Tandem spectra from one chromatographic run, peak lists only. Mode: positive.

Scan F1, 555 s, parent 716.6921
[(59.064;14) / (575.496;3) / (601.500;1) / (628.537;1) / (699.588;2) / (699.619;2) / (699.687;1) / (714.373;1) / (716.691;100)]

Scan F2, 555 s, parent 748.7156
[(184.073;4) / (236.237;6) / (264.270;15) / (339.290;36) / (423.367;4) / (424.388;5) / (425.373;8) / (449.402;53) / (463.376;4) / (474.464;6) / (477.389;9) / (479.409;42) / (493.429;12) / (494.495;6) / (502.502;13) / (505.431;4) / (519.442;7) / (522.524;13) / (531.450;4) / (533.456;6) / (545.456;5) / (575.494;3) / (603.539;5) / (629.542;4) / (680.627;12) / (713.641;100) / (730.708;99) / (731.642;19)]

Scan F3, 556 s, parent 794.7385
[(88.111;33) / (132.136;46) / (132.149;10) / (291.242;9) / (477.440;12) / (495.435;12) / (507.434;28) / (509.438;18) / (521.441;32) / (535.460;20) / (535.484;22) / (577.504;21) / (577.519;17) / (577.552;21) / (603.513;9) / (653.552;100) / (734.549;19) / (734.602;24) / (736.583;31) / (736.654;10) / (741.374;19) / (756.607;46) / (758.619;15) / (759.614;15) / (776.738;34) / (777.645;15) / (777.726;29) / (777.746;10)]

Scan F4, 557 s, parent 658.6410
[(360.350;15) / (640.626;100) / (658.642;22)]

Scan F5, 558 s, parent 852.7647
[(313.273;1) / (339.289;1) / (535.470;34) / (537.485;3) / (547.470;4) / (549.486;14) / (550.488;2) / (551.498;6) / (552.472;4) / (553.480;5) / (561.485;20) / (563.502;61) / (564.506;2) / (565.513;11) / (575.502;10) / (577.516;45) / (578.492;3) / (579.497;9) / (581.504;2) / (591.533;3) / (593.506;2) / (601.520;1) / (817.722;20) / (835.733;22) / (852.759;100)]

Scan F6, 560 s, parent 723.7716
[(311.256;5) / (312.260;3) / (339.288;10) / (340.291;9) / (423.381;9) / (424.386;13) / (451.413;5) / (452.415;10) / (687.628;2) / (688.630;100) / (706.637;8)]

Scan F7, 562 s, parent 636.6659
[(250.237;1) / (268.299;16) / (286.312;2) / (313.277;2) / (337.271;1) / (339.284;1) / (368.389;7) / (601.516;3) / (618.650;24) / (619.530;2) / (619.619;1) / (636.661;100)]

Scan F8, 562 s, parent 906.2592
[(59.063;1) / (147.064;1) / (207.031;1) / (221.085;3) / (266.999;1) / (281.052;4) / (295.100;2) / (341.019;4) / (355.069;13) / (369.122;1) / (415.036;1) / (429.089;17) / (489.056;1) / (503.107;2) / (575.500;1) / (577.131;1) / (589.520;4) / (603.534;3) / (604.525;1) / (605.530;1) / (651.133;1) / (870.771;2) / (871.747;3) / (871.785;1) / (889.220;1) / (889.787;1) / (903.374;1) / (906.261;100)]

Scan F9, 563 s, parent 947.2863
[(59.063;3) / (603.558;1) / (630.528;1) / (665.492;1) / (944.323;1) / (947.281;100)]

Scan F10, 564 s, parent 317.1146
[(88.116;4) / (98.975;9) / (102.098;14) / (175.149;19) / (256.966;100) / (258.246;23) / (282.263;39)]

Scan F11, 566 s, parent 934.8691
[(59.063;11) / (88.113;6) / (263.235;3) / (339.289;9) / (475.379;5) / (493.391;8) / (577.521;4) / (589.507;3) / (601.518;95) / (603.534;100) / (617.514;59) / (743.618;4) / (757.639;15) / (865.765;8) / (881.764;11) / (883.775;68) / (899.772;22) / (900.800;4) / (916.796;4)]

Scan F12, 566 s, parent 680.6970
[(368.387;2) / (439.202;3) / (495.264;17) / (551.330;20) / (607.388;34) / (644.659;3) / (662.680;51) / (663.451;100) / (680.687;86)]

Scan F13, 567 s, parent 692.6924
[(278.284;10) / (292.300;12) / (296.289;4) / (301.141;15) / (302.142;11) / (306.315;5) / (320.333;4) / (413.264;30) / (414.266;48) / (577.517;13) / (644.672;2) / (656.677;7) / (657.602;3) / (674.679;100) / (675.488;2) / (692.685;35)]

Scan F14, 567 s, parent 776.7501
[(284.293;10) / (477.393;46) / (479.408;37) / (491.407;25) / (493.424;8) / (494.490;51) / (504.506;8) / (505.423;80) / (507.438;23) / (512.504;18) / (519.439;29) / (520.507;12) / (522.523;100) / (533.453;46) / (535.472;11) / (540.534;37) / (545.448;10) / (547.469;21) / (559.473;8) / (561.484;20) / (573.491;13) / (575.502;20) / (589.524;14) / (601.517;8) / (603.536;13) / (741.669;9) / (758.731;72) / (759.650;15)]

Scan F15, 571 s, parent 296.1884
[(121.028;3) / (149.023;100) / (205.086;20) / (279.159;21)]

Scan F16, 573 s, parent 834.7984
[(88.113;16) / (313.269;2) / (339.287;3) / (521.455;16) / (534.486;12) / (535.435;3) / (535.487;25) / (545.465;2) / (547.468;14) / (549.487;100) / (551.501;5) / (561.452;3) / (563.468;3) / (575.501;28) / (577.516;8) / (589.483;2) / (603.534;10) / (799.677;3) / (817.743;49)]

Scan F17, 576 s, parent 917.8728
[(279.233;3) / (339.290;4) / (340.293;2) / (575.504;17) / (576.507;30) / (577.522;3) / (578.520;7) / (591.497;9) / (592.502;16) / (594.520;2) / (600.504;3) / (601.520;5) / (602.523;11) / (603.535;36) / (604.539;70) / (617.515;51) / (618.518;100) / (619.528;6) / (620.532;13) / (628.538;4) / (629.553;4) / (630.551;10) / (632.571;2) / (646.547;3) / (882.763;28) / (900.775;49)]

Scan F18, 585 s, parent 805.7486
[(284.295;9) / (504.511;5) / (505.426;13) / (505.517;9) / (506.430;21) / (507.439;13) / (508.444;20) / (519.442;10) / (520.445;18) / (522.526;59) / (523.529;100) / (533.457;24) / (534.461;46) / (536.474;9) / (540.535;24) / (541.540;42) / (547.471;11) / (548.477;23) / (561.490;10) / (562.492;24) / (567.555;6) / (574.492;11) / (576.507;9) / (588.507;5) / (590.526;6) / (602.524;5) / (787.773;66) / (788.683;10)]

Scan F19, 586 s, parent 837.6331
[(88.113;7) / (89.117;1) / (537.453;1) / (549.485;9) / (550.490;17) / (552.509;1) / (564.477;1) / (566.489;1) / (577.521;4) / (578.522;9) / (603.530;1) / (652.536;1) / (755.649;1) / (771.661;1) / (820.690;1) / (820.729;1) / (820.751;1) / (834.997;1) / (837.639;100)]

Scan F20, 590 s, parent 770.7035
[(468.409;2) / (469.414;3) / (469.427;1) / (470.413;4) / (471.420;3) / (494.432;2) / (495.433;6) / (496.434;6) / (496.460;2) / (497.447;9) / (498.446;5) / (498.470;1) / (499.458;4) / (522.457;1) / (523.463;8) / (524.466;7) / (525.465;4) / (525.495;2) / (526.493;2) / (527.482;3) / (551.501;3) / (552.501;6) / (553.502;6) / (580.526;4) / (581.532;1) / (629.550;10) / (753.649;2) / (770.701;100)]

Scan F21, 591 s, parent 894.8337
[(311.254;11) / (547.470;36) / (548.474;78) / (549.479;63) / (551.501;14) / (573.487;10) / (575.501;25) / (576.509;13) / (577.516;100) / (578.521;44) / (579.529;67) / (593.512;23) / (594.514;32) / (595.517;33) / (597.484;14) / (599.503;11) / (602.519;9) / (603.530;22) / (605.549;95) / (607.557;10) / (620.533;18) / (621.540;49) / (622.490;30) / (623.496;47) / (625.516;12) / (651.525;11) / (859.759;39) / (877.772;78)]

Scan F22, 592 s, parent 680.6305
[(271.243;2) / (409.385;11) / (439.204;5) / (495.250;5) / (495.272;11) / (551.327;21) / (607.389;27) / (663.453;100) / (680.630;26)]

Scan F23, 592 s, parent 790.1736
[(184.075;18) / (239.231;4) / (467.410;7) / (491.394;8) / (491.403;5) / (493.417;5) / (517.410;12) / (517.436;19) / (519.449;40) / (521.457;100) / (521.489;4) / (523.465;9) / (545.456;27) / (547.469;37) / (547.504;11) / (549.477;20) / (573.501;6) / (575.492;20) / (605.516;4) / (605.543;18) / (605.561;4) / (649.492;8) / (649.521;21) / (771.804;17) / (772.759;9)]

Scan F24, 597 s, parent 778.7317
[(116.143;7) / (221.048;4) / (339.285;15) / (473.328;7) / (479.388;3) / (479.444;21) / (505.429;4) / (507.435;2) / (507.454;3) / (509.454;7) / (519.437;2) / (522.526;2) / (535.467;3) / (547.470;2) / (593.532;3) / (725.607;5) / (743.688;100) / (761.660;6) / (761.710;6)]

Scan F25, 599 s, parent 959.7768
[(59.062;15) / (88.113;11) / (97.076;5) / (603.545;5) / (617.545;14) / (618.542;12) / (618.568;9) / (630.546;5) / (630.641;5) / (631.562;13) / (632.575;10) / (646.580;5) / (659.566;11) / (660.541;7) / (660.573;12) / (874.700;40) / (877.707;16) / (899.669;100) / (899.726;21) / (900.638;9) / (900.691;10) / (901.721;27) / (924.811;5) / (941.814;8) / (942.737;5) / (942.793;6) / (942.815;13) / (942.848;7)]

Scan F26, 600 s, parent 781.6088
[(197.081;20) / (314.284;5) / (481.427;19) / (482.430;34) / (494.428;14) / (495.444;16) / (496.444;25) / (507.441;45) / (508.444;85) / (509.455;37) / (510.459;73) / (521.457;25) / (522.459;58) / (523.471;19) / (524.475;50) / (535.470;36) / (536.475;71) / (537.487;32) / (538.490;73) / (549.484;12) / (550.489;33) / (552.504;27) / (563.500;7) / (564.505;27) / (566.520;8) / (577.511;6) / (578.526;13) / (781.608;100)]

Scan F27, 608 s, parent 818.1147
[(285.238;5) / (339.287;4) / (495.416;3) / (495.444;8) / (518.513;3) / (519.432;31) / (523.477;4) / (545.448;15) / (547.474;40) / (549.484;100) / (551.497;7) / (573.487;28) / (575.509;14) / (577.528;8) / (601.521;5) / (603.543;6) / (633.608;4) / (801.681;2) / (801.713;4)]

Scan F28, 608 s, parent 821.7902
[(237.221;6) / (238.225;3) / (265.252;4) / (285.242;4) / (286.245;2) / (311.258;3) / (313.274;5) / (314.278;3) / (339.289;3) / (340.292;3) / (496.443;4) / (521.454;67) / (522.458;83) / (523.469;14) / (524.475;23) / (547.470;42) / (548.474;62) / (549.485;76) / (550.488;100) / (552.508;2) / (575.501;43) / (576.505;68) / (577.517;24) / (578.520;46) / (603.534;15) / (604.537;38) / (804.715;18) / (819.120;6)]

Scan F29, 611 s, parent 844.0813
[(233.182;3) / (237.238;5) / (313.275;3) / (339.286;7) / (495.448;5) / (519.446;4) / (521.454;19) / (523.469;2) / (544.546;4) / (545.454;30) / (547.459;4) / (547.484;9) / (549.503;11) / (561.490;2) / (571.484;2) / (571.499;3) / (573.489;44) / (575.503;100) / (577.517;20) / (599.505;2) / (601.505;4) / (601.527;6) / (603.518;6) / (809.683;5) / (826.714;2) / (827.678;2) / (827.708;11) / (827.740;2)]

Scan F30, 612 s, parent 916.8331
[(88.113;34) / (577.516;4) / (603.534;40) / (604.541;1) / (605.547;9) / (612.608;1) / (616.500;1) / (617.508;5) / (629.545;1) / (631.562;1) / (881.756;1) / (899.769;9) / (913.880;1) / (916.824;100)]

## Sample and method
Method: positive mode QTOF lipidomics
Run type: pooled QC
Project: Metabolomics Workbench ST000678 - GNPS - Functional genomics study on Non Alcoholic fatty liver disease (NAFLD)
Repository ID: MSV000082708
